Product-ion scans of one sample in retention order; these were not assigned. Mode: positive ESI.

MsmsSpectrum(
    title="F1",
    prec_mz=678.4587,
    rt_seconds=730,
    peak_mz=[172.1316,205.1935,233.1490,246.1478,247.0279,256.1353,259.1404,261.0456,274.1383,291.0780,302.1407,303.1379,305.1042,309.0923,319.0260,320.1486,321.1563,325.2476,337.1622,356.1965,374.2013,376.2116,380.1686,394.2236,395.2221,396.1918,397.1851,398.1845,506.3512,605.3905,619.4515,630.4503,674.4708,675.4588,676.4715,676.5336],
    y=[26.0,18.3,17.4,16.8,15.5,26.6,22.5,22.8,27.5,27.8,27.2,29.1,15.5,17.4,18.7,100.0,38.0,18.0,22.2,16.5,32.0,36.1,26.0,30.1,22.8,91.1,28.5,25.6,19.3,20.6,23.7,32.6,19.0,17.7,44.3,32.0]
)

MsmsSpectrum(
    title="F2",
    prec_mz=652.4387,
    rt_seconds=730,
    peak_mz=[121.1012,131.0862,140.1058,149.0995,155.1075,157.9629,158.1178,172.1354,189.1137,190.1424,195.1082,264.2650,297.0912,297.2142,322.1579,342.1790,356.1962,374.2071,375.2182,378.1792,380.1833,392.2233,396.1911,397.1915,398.1896,399.1897,578.3899,612.5228,619.5455,622.4894,632.6171,633.6270,649.4524,650.4020,650.4700,652.4310],
    y=[3.9,1.9,4.6,3.5,3.4,2.1,8.2,8.8,2.1,3.4,2.2,2.8,2.0,2.8,2.1,2.6,6.1,14.6,4.2,2.6,4.7,3.0,46.5,10.4,8.7,4.9,2.3,2.0,2.8,2.4,3.9,2.7,4.6,3.2,3.1,100.0]
)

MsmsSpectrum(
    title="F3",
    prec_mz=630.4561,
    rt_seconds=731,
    peak_mz=[95.0840,107.0882,121.1000,123.0810,131.0883,140.1066,141.1078,143.9530,149.0938,150.1059,154.1225,155.1057,157.0845,158.1175,159.1178,172.1335,190.1447,191.1487,221.0407,342.1843,343.2267,356.1999,357.2012,358.2023,374.2096,375.2073,376.2062,377.2068,392.2172,393.2213,394.2133,455.3152,627.4581,627.5629,628.4553,630.4507],
    y=[4.8,6.7,4.7,6.8,4.9,29.0,5.3,4.1,14.9,4.0,4.7,10.6,4.5,24.1,5.1,25.0,19.9,5.5,4.2,7.1,4.9,22.3,10.3,7.6,70.8,16.6,27.1,6.8,24.6,5.4,4.2,4.1,5.5,4.3,6.0,100.0]
)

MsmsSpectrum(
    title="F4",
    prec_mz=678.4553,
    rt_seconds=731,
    peak_mz=[121.1023,228.1386,246.1487,249.0422,256.1327,274.1445,284.1307,292.1534,320.1491,321.1469,376.2124,378.1796,380.1809,394.2212,396.1922,397.1960,398.1872,399.1955,495.2553,506.3564,607.3935,675.4513,675.5068,675.5658,676.4753,678.4454],
    y=[2.1,2.3,4.4,1.8,3.2,4.4,2.2,2.0,9.7,2.3,2.5,2.5,1.8,5.0,44.4,7.8,14.9,3.9,2.1,2.0,1.9,3.0,3.7,2.0,2.4,100.0]
)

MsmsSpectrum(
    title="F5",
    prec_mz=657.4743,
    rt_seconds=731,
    peak_mz=[95.0848,107.0816,121.1024,123.0794,131.0891,140.1075,141.1098,149.0963,154.1188,155.1062,158.1173,172.1325,173.1393,185.0759,190.1456,191.1397,342.1823,343.1741,356.1992,357.2007,358.1917,374.2083,375.2112,376.2051,377.2084,392.2191,393.2278,394.2214,398.1851,399.1895,401.3551,653.4370,654.4313,655.4309,655.5761,657.4662],
    y=[12.4,6.0,9.4,19.2,5.4,48.3,5.2,17.1,7.6,13.5,39.7,26.0,8.5,6.2,18.7,5.9,9.4,5.6,22.0,10.5,14.4,100.0,11.8,32.3,6.5,13.2,8.7,7.5,20.0,9.4,5.2,6.6,39.4,25.0,6.4,38.5]
)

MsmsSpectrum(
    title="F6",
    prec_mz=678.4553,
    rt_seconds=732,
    peak_mz=[256.1348,320.1492,396.1920,397.1940,398.1887,399.1932,678.4484],
    y=[3.4,3.8,65.8,12.5,20.8,4.3,100.0]
)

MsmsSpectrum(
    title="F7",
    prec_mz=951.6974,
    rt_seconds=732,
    peak_mz=[407.2424,519.3663,520.3715,521.3732],
    y=[6.0,100.0,34.4,10.8]
)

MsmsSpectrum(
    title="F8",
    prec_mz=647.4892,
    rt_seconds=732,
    peak_mz=[98.0637,140.1076,141.1119,145.1057,158.1183,159.1176,163.1026,230.1148,234.0975,237.1148,267.1772,277.2139,320.0112,342.1756,346.2634,356.2040,396.1886,423.1940,507.3928,513.3834,525.4102,535.3160,548.4894,549.4822,631.6019,632.6284,644.4498,645.4508,647.4805],
    y=[9.4,70.0,8.9,9.7,11.4,9.2,5.8,5.6,8.5,6.3,8.8,8.6,8.9,10.9,5.9,5.5,17.2,6.8,8.2,6.1,10.8,10.2,11.5,5.9,5.8,9.9,32.0,28.1,100.0]
)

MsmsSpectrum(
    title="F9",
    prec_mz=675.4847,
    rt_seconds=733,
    peak_mz=[378.1866,396.1935,397.1956,398.1913,604.4129,672.4901,675.4823],
    y=[4.6,100.0,17.6,17.2,5.6,5.8,37.0]
)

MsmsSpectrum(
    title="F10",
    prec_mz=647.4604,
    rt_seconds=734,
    peak_mz=[106.9915,123.0797,140.1069,158.1141,223.1998,262.2500,279.0802,289.2623,307.2572,308.2718,342.1813,345.1860,360.1982,362.1895,396.1890,405.1930,423.1987,423.2524,424.1960,485.7431,509.3609,535.3218,536.3228,537.3447,630.6157,632.6294,633.6277,644.4461,644.5450,644.5910,645.2949,645.4730,647.4551],
    y=[5.1,5.9,84.5,4.9,4.6,8.0,9.4,5.7,5.6,5.9,12.4,8.4,9.2,9.4,4.5,7.8,10.7,5.5,5.0,7.0,4.9,22.6,8.1,7.1,6.1,4.9,7.8,28.4,5.6,6.3,4.6,18.8,100.0]
)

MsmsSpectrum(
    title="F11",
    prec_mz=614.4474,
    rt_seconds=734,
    peak_mz=[118.1281,121.0988,140.1065,154.1260,155.1126,158.1170,164.0668,172.1329,173.1287,181.1376,185.1037,235.1611,358.1939,390.1890,391.1761,433.2759,502.1632,502.3126,503.3203,558.3802,577.4344,595.4435,596.4536,611.3292,611.4314,611.5138,612.4213,612.6094,614.4397],
    y=[5.0,4.5,3.0,4.4,3.3,3.7,3.5,4.9,3.8,4.7,3.7,5.7,3.6,6.9,4.0,4.6,4.9,11.0,7.2,3.5,5.3,3.0,5.9,3.6,7.9,8.8,6.4,7.1,100.0]
)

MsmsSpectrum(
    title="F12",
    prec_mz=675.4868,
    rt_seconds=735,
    peak_mz=[320.1448,374.2085,396.1919,397.1933,398.1895,604.4113,673.4416,675.4826],
    y=[4.5,4.4,100.0,22.8,14.5,6.5,7.9,44.6]
)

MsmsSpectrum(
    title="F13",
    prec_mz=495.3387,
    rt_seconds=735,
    peak_mz=[92.8919,109.0629,153.0570,181.0481,182.0513,199.0618,255.1198,295.2074,383.2245,405.4106,455.3156,456.3180,457.3194,493.3896,495.3449],
    y=[8.6,6.0,10.4,31.4,6.0,19.8,11.4,5.7,6.0,8.1,100.0,26.8,14.0,9.0,14.7]
)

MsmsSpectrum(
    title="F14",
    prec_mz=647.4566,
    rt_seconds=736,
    peak_mz=[107.0865,109.0657,122.1023,140.1062,141.1144,142.0554,150.1232,158.1162,190.1546,200.0786,230.1087,261.0749,264.2663,272.0952,297.1060,322.1529,342.1800,374.2039,405.1962,406.1858,423.2002,424.1962,436.4019,517.3113,518.3157,535.3256,536.3276,548.3929,591.4932,644.4453,644.5017,644.5403,645.4053,645.4515,645.5001,647.4517],
    y=[2.4,2.8,2.0,16.5,2.4,2.0,1.9,2.0,1.9,1.9,2.4,2.5,6.3,1.9,2.2,2.1,1.7,2.4,3.5,1.9,14.1,2.6,2.3,3.7,2.7,25.5,10.9,2.5,1.7,11.9,3.4,3.5,5.6,9.0,8.2,100.0]
)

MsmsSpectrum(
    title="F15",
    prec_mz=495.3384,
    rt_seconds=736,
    peak_mz=[109.0652,163.1238,181.0497,199.0605,255.1162,279.2320,383.2199,396.6957,405.4193,455.2340,455.3135,456.3118,457.3249,461.4464,471.7998,473.3280,493.2191,493.3900,495.3361],
    y=[6.8,7.5,10.5,12.1,10.4,7.8,5.4,7.5,15.9,7.9,100.0,29.6,14.5,10.8,9.1,6.8,8.7,7.2,6.8]
)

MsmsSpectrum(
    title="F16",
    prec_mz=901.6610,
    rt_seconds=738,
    peak_mz=[109.1004,147.0790,218.2300,246.1281,315.1537,361.1996,455.3136,456.3210,457.3200,467.3192,469.3269,470.3338,471.3383,507.4477,559.2286,561.2518,565.2477,566.2454,591.2499,592.2646,606.2606,607.2564,609.2692,623.2732,624.2774,625.2709,626.4695,639.2705,674.4095,729.4317,886.5607,897.6075,898.5381,899.5933,899.7172,901.6487],
    y=[5.3,5.3,5.3,4.7,7.5,5.3,69.5,33.2,12.4,6.5,100.0,21.7,7.8,8.1,4.7,4.9,5.5,4.4,10.2,5.4,4.5,11.4,13.2,7.1,5.6,16.9,4.5,5.2,6.5,6.5,4.7,7.0,4.4,10.6,7.8,14.6]
)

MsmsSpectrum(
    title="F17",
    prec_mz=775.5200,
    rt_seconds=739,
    peak_mz=[146.1121,161.0954,165.1263,173.1315,214.1277,223.0631,263.1483,302.2068,557.3589,740.5292,771.4837,771.5870,772.6206,773.5244,773.5855,775.5129],
    y=[5.9,6.4,6.3,4.9,7.5,8.0,6.3,6.7,5.8,4.2,4.9,4.4,7.1,12.6,8.7,100.0]
)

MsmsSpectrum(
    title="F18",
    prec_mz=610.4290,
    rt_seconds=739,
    peak_mz=[95.0849,117.0720,123.0808,137.1094,140.1071,141.1112,174.1300,192.0684,199.1481,202.1237,248.1271,254.2401,276.1174,294.1348,296.2552,343.1870,344.1747,350.1998,360.1933,361.1892,390.1903,391.1849,395.2919,502.3056,503.3180,511.4909,539.4091,592.4639,607.4235,607.4865,607.5712,607.6141,608.4828,608.5708,608.6232,610.4250],
    y=[40.2,15.6,19.7,16.9,100.0,27.3,19.9,11.7,11.2,12.8,13.7,15.8,18.0,20.2,32.8,15.0,10.7,21.0,12.6,11.2,92.6,17.2,15.0,75.4,17.2,11.2,11.5,10.4,15.8,24.6,19.7,13.7,27.1,10.4,18.6,19.7]
)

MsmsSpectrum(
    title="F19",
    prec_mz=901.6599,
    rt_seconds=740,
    peak_mz=[83.1100,227.1464,317.2101,329.1705,349.1278,455.3125,456.3152,469.3297,470.3332,531.2391,547.2267,549.2429,551.2886,559.2399,569.3657,577.2466,591.2563,592.2675,593.2636,607.2451,608.2612,609.2616,621.2729,625.2640,626.2585,639.2829,647.4438,682.3975,733.4581,886.5422,897.6116,898.6110,899.2479,899.5921,899.6885,901.6539],
    y=[8.4,7.8,10.5,10.4,9.3,100.0,29.2,78.5,35.7,10.1,9.1,11.2,9.7,9.3,8.7,10.9,18.7,10.4,11.1,16.5,10.9,20.1,7.6,29.8,9.8,10.7,9.7,8.0,8.4,8.3,9.6,11.2,8.0,20.6,13.4,9.0]
)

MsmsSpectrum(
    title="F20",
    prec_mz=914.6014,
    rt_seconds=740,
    peak_mz=[133.0483,288.1608,298.1478,305.1023,351.0978,467.3123,469.3289,470.3331,471.3407,521.3923,552.3164,559.2487,575.2628,576.2830,581.3082,592.2692,633.2791,635.2922,636.3110,637.2704,637.3455,639.3007,640.2941,641.2765,641.3074,742.4541,745.5034,854.5851,857.5878,910.6420,911.5981,911.6423,912.5901,912.6391,912.7009,914.5963],
    y=[6.1,6.0,6.0,5.8,8.5,5.8,100.0,18.9,5.8,6.0,6.9,5.0,13.6,8.0,6.1,5.6,5.6,17.3,5.6,6.2,5.1,7.7,8.3,6.1,8.8,7.4,6.0,11.8,6.0,6.5,9.6,11.2,5.4,7.3,11.6,37.3]
)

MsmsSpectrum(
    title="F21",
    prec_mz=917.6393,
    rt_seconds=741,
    peak_mz=[146.1160,313.2800,333.0934,351.1029,370.1292,405.2137,414.1257,469.3290,470.3311,471.3335,475.3963,575.2592,582.2833,591.2492,592.2753,601.2487,625.2285,635.2820,636.2951,640.2934,641.2955,642.2523,642.3003,643.2120,647.4404,682.4358,802.5387,805.5233,854.5738,855.5781,857.6136,858.6182,884.7372,914.5989,915.5999,917.6295],
    y=[6.6,4.8,6.0,5.2,7.0,7.2,4.5,100.0,29.4,8.0,6.2,4.8,6.5,4.5,4.9,4.6,13.6,4.9,4.8,8.9,23.8,9.5,11.6,5.2,4.4,4.7,5.6,4.9,4.9,4.8,7.4,6.8,4.9,24.5,13.5,34.1]
)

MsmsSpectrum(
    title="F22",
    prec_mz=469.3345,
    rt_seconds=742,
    peak_mz=[315.1594,329.1789,333.1039,336.2929,343.1828,466.2332,467.2872,467.3669,467.4481,469.3306],
    y=[4.0,3.2,1.8,2.3,1.8,2.4,1.9,3.6,2.0,100.0]
)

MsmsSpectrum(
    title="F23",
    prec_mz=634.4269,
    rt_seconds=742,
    peak_mz=[98.0599,141.0923,162.0892,172.1402,173.1140,191.1114,201.1603,207.9396,253.0964,280.2419,285.2147,323.2913,335.2374,410.3619,411.3643,432.3415,433.3489,495.3883,537.5355,551.2686,590.5154,597.5001,601.4755,631.3579,631.3978,631.4565,632.3950,632.4482,634.4229],
    y=[7.0,5.4,5.3,9.9,4.5,6.2,3.9,5.2,8.1,5.7,6.5,3.9,7.7,25.8,6.7,14.4,4.9,3.4,5.5,4.6,5.2,4.3,4.6,3.6,7.5,16.9,9.0,38.2,100.0]
)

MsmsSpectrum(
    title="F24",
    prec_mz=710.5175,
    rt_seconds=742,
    peak_mz=[140.1069,165.0550,189.0912,189.1141,207.1040,244.1350,246.1549,263.1201,265.1480,267.1501,279.0887,281.1448,297.0921,319.1804,336.1390,357.2024,372.3374,398.1892,409.2136,421.2635,471.3122,488.4771,511.3554,539.3594,598.4037,674.5518,692.5126,707.4733,707.5329,707.5865,707.7404,708.4671,708.5154,708.6423,708.7518,710.5103],
    y=[6.0,8.2,6.8,14.3,8.6,10.4,5.6,6.6,6.8,6.7,24.2,5.6,11.1,7.5,5.6,5.3,6.3,7.5,5.6,8.5,8.1,8.6,7.5,17.1,5.9,5.2,10.7,7.8,5.6,6.3,6.0,10.7,17.2,11.3,7.8,100.0]
)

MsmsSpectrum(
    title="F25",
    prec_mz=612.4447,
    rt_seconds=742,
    peak_mz=[95.0829,116.0737,140.1084,147.0841,155.1026,161.1319,172.0805,172.1346,173.1152,173.1378,205.1984,251.1737,256.2665,257.0719,296.2577,306.2170,313.3191,336.3252,359.2224,410.3651,411.3691,412.3654,493.4743,502.3024,609.4150,609.5068,609.6086,612.4401],
    y=[7.2,4.2,13.6,4.5,4.6,4.5,4.3,17.1,4.2,5.3,4.3,4.5,5.5,7.0,8.6,4.5,4.3,5.3,4.5,100.0,37.7,9.6,4.5,7.2,8.7,6.1,4.4,14.8]
)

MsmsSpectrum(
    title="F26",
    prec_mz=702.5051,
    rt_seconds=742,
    peak_mz=[122.0958,140.1074,145.1048,210.1105,214.1262,256.1286,396.1837,398.2091,403.2388,438.2899,444.3066,459.2429,475.3730,528.3348,546.3814,565.4412,588.3592,589.3821,590.3796,681.4718,683.4744,684.4923,698.4301,698.4800,698.5251,698.6244,698.6910,698.9884,699.4800,700.2907,700.4138,700.4826,700.6214,702.5040],
    y=[18.3,27.0,12.0,16.4,15.0,13.6,15.0,11.5,21.0,11.5,20.2,10.4,14.2,18.3,12.8,18.8,10.4,13.4,22.3,11.7,15.0,10.9,11.7,10.4,20.7,10.6,12.8,10.9,79.3,12.3,27.0,58.6,11.5,100.0]
)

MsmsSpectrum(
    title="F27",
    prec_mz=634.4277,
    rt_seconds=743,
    peak_mz=[109.0253,109.1042,121.1052,140.1171,147.1198,172.1353,173.1192,173.1426,343.2852,410.1934,410.3633,411.3670,432.3457,469.3224,521.2982,616.5248,617.5217,630.4401,630.5856,631.4034,631.4800,631.5719,632.4042,632.4498,632.4986,632.8793,634.4202],
    y=[4.7,4.0,3.4,2.9,3.3,7.6,5.1,2.8,5.3,4.9,18.9,8.3,11.9,4.0,2.7,3.8,3.2,4.7,2.8,2.9,10.7,8.5,19.1,25.3,8.1,4.2,100.0]
)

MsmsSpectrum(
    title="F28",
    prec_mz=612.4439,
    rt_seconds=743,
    peak_mz=[112.1119,121.1009,123.0808,126.0908,140.1070,141.1059,149.0914,154.1288,155.1070,172.1349,173.1192,173.1374,180.1830,205.1926,254.2435,256.2658,257.2657,274.6932,296.2613,329.1819,333.2013,337.2151,346.1786,410.3618,411.3671,428.3688,470.3454,525.2900,573.4799,609.4020,609.5004,609.6071,610.4529,610.5020,610.6398,612.4352],
    y=[6.4,4.6,8.3,4.5,48.8,5.8,5.1,4.6,4.7,18.4,4.8,9.6,6.3,6.3,6.6,7.3,4.3,6.1,16.0,4.7,6.1,6.4,5.1,100.0,25.9,4.5,7.6,11.4,4.6,4.7,11.3,6.2,12.5,14.0,8.0,11.5]
)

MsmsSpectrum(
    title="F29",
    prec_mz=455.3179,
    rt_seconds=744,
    peak_mz=[187.0327,413.2632,453.3253,453.3930,455.3147],
    y=[5.5,10.4,14.9,100.0,47.0]
)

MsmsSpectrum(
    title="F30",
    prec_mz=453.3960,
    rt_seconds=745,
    peak_mz=[151.0336,188.0404,243.1261,347.1244,362.3719,419.2575,451.2122,451.2820,453.3923],
    y=[3.2,3.5,4.3,7.4,3.6,4.2,5.1,4.2,100.0]
)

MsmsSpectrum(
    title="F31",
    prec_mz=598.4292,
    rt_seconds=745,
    peak_mz=[109.1050,119.0884,123.0788,140.1066,141.1078,141.1727,142.0957,158.1232,173.0916,189.1742,221.2283,239.2409,312.3343,315.1995,340.3747,341.2088,342.1820,343.1824,344.1675,360.1885,362.1863,441.7698,580.4897,595.2726,595.4249,595.4920,596.5902,598.4222],
    y=[7.4,7.5,5.6,100.0,12.4,7.2,7.7,8.2,7.2,8.2,5.0,6.9,9.7,6.0,5.0,6.2,6.0,4.9,9.1,18.5,15.0,7.5,10.4,9.0,10.2,12.9,9.0,10.4]
)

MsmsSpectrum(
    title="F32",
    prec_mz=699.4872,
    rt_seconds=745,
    peak_mz=[105.0713,122.0968,251.1278,256.1307,338.2812,432.2534,438.2183,456.3343,524.3854,565.4418,655.6196,681.4609,682.5688,696.4382,697.3469,697.4947,699.4805],
    y=[7.6,5.5,5.8,13.5,8.3,8.3,5.7,8.7,6.2,6.0,9.7,6.0,6.1,9.6,6.1,13.6,100.0]
)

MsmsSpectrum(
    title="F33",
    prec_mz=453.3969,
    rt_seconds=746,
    peak_mz=[95.0884,142.1316,161.1237,188.0426,243.1149,407.3381,413.2668,414.2673,435.2096,450.3941,451.2085,453.3926],
    y=[4.5,5.6,5.1,3.3,4.5,3.3,3.6,4.5,4.1,8.4,5.7,100.0]
)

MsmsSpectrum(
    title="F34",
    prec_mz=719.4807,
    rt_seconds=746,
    peak_mz=[146.1165,257.1379,348.1383,393.2632,437.3320,444.1502,547.3306,553.2806,605.3962,607.3429,609.3553,679.4901,701.6942,715.5588,716.4838,716.5167,716.6833,717.4519,717.5233,717.6245,719.4731],
    y=[11.9,7.8,8.7,6.8,6.8,5.5,8.2,6.9,5.1,9.1,7.7,5.1,7.8,5.6,5.6,11.8,7.0,9.6,8.8,11.9,100.0]
)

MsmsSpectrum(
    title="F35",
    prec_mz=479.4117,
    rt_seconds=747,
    peak_mz=[147.1323,179.1620,223.1317,476.4071,477.3503,479.4075],
    y=[6.1,6.5,10.6,4.7,4.1,100.0]
)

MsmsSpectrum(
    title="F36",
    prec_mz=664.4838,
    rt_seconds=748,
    peak_mz=[105.0759,126.1281,146.1149,188.1482,234.1175,234.1432,252.1216,260.1348,278.1364,294.3007,334.1965,336.2113,380.2009,383.2198,394.2285,395.2986,396.2361,397.2546,398.2354,409.2255,440.2241,441.2250,458.3769,459.3770,492.3257,508.3726,550.3620,554.3707,604.4639,617.5652,661.4541,661.5776,662.3912,662.4505,662.4954,664.4815],
    y=[6.5,6.9,5.5,6.3,5.6,5.8,5.2,5.8,16.4,7.6,8.4,7.6,8.4,12.5,8.7,5.3,6.5,14.4,5.6,5.7,15.7,5.7,6.2,8.1,8.2,5.6,7.8,8.6,5.5,6.2,31.8,8.5,5.2,24.9,32.9,100.0]
)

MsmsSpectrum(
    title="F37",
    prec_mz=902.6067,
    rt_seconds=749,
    peak_mz=[233.1727,303.1230,314.1708,321.1306,344.1854,349.1297,367.1385,388.1660,406.2005,453.3880,477.3098,509.2464,560.2335,575.2202,576.2311,591.2656,607.2554,608.2526,609.2719,610.2711,624.2483,625.2639,634.3727,669.4496,674.3832,730.4534,842.5723,843.5707,845.5301,846.5471,885.5489,898.6885,899.5990,899.6691,900.5892,902.5956],
    y=[8.3,12.9,7.7,19.7,8.5,22.0,9.7,11.9,10.3,16.2,7.5,7.5,8.3,7.8,10.9,18.9,37.5,12.6,13.0,7.7,10.1,10.1,8.4,8.7,8.2,12.2,31.0,13.9,11.4,8.4,14.2,7.6,14.0,12.6,23.7,100.0]
)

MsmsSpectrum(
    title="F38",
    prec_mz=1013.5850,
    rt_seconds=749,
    peak_mz=[277.2246,282.1668,319.1608,356.2021,378.1840,403.9569,461.2453,535.2895,536.2862,537.2881,538.2847,573.4517,592.3276,721.4631,737.3674,738.3621,738.7612,739.3610,740.3641,741.3652,742.3608,954.7131,1009.6927,1010.6573,1010.8141,1011.6233,1011.6711,1013.5717],
    y=[3.7,4.9,4.1,3.2,5.5,4.1,2.8,17.1,15.7,7.6,3.6,6.8,4.1,4.2,16.5,6.0,4.1,26.2,8.1,5.0,2.8,2.7,4.2,6.3,3.3,5.6,4.5,100.0]
)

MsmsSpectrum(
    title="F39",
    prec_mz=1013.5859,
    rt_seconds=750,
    peak_mz=[282.1577,282.1841,331.1223,360.2216,414.2165,535.2968,536.2896,537.2914,538.2917,569.4195,571.4471,573.4553,737.3616,738.3683,739.3643,740.3616,741.3494,952.6766,1009.6187,1010.5192,1010.6164,1010.6591,1011.6559,1013.5751],
    y=[4.4,7.1,3.7,5.6,4.5,38.0,9.2,12.8,8.3,5.2,4.4,11.5,28.1,5.8,16.7,9.4,3.9,4.4,7.7,3.8,7.0,6.7,5.4,100.0]
)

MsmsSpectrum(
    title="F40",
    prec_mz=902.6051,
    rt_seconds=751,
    peak_mz=[140.1058,235.1149,275.1349,285.1101,298.1740,303.1216,331.1189,342.1644,349.1273,350.1368,367.1276,368.1347,370.1646,377.1924,388.1782,404.1742,406.1856,495.2155,531.2316,547.2369,549.2756,605.2769,607.2557,608.2520,609.2628,622.2882,623.2878,624.2894,842.5750,843.5812,845.5417,846.5579,898.5683,899.5991,900.5807,902.5972],
    y=[7.8,8.0,6.4,6.5,7.1,11.7,8.3,10.3,24.4,10.5,6.9,6.5,6.1,7.3,9.2,8.7,10.2,10.2,9.5,8.9,6.4,8.1,12.6,7.6,7.2,6.5,7.8,9.4,14.0,6.3,8.7,7.7,8.8,17.6,19.3,100.0]
)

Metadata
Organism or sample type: Cyanobacteria
Mass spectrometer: maXis
Preparation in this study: Crude extracts of field-collected cyanobacteria analysed by LC-MS/MS on a Bruker maXis instrument.
Material: field-collected marine cyanobacteria crude extract
Method: maXis LC-MS/MS
Data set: Marine Cyanobacteria of Panamanian and Red Sea Origin
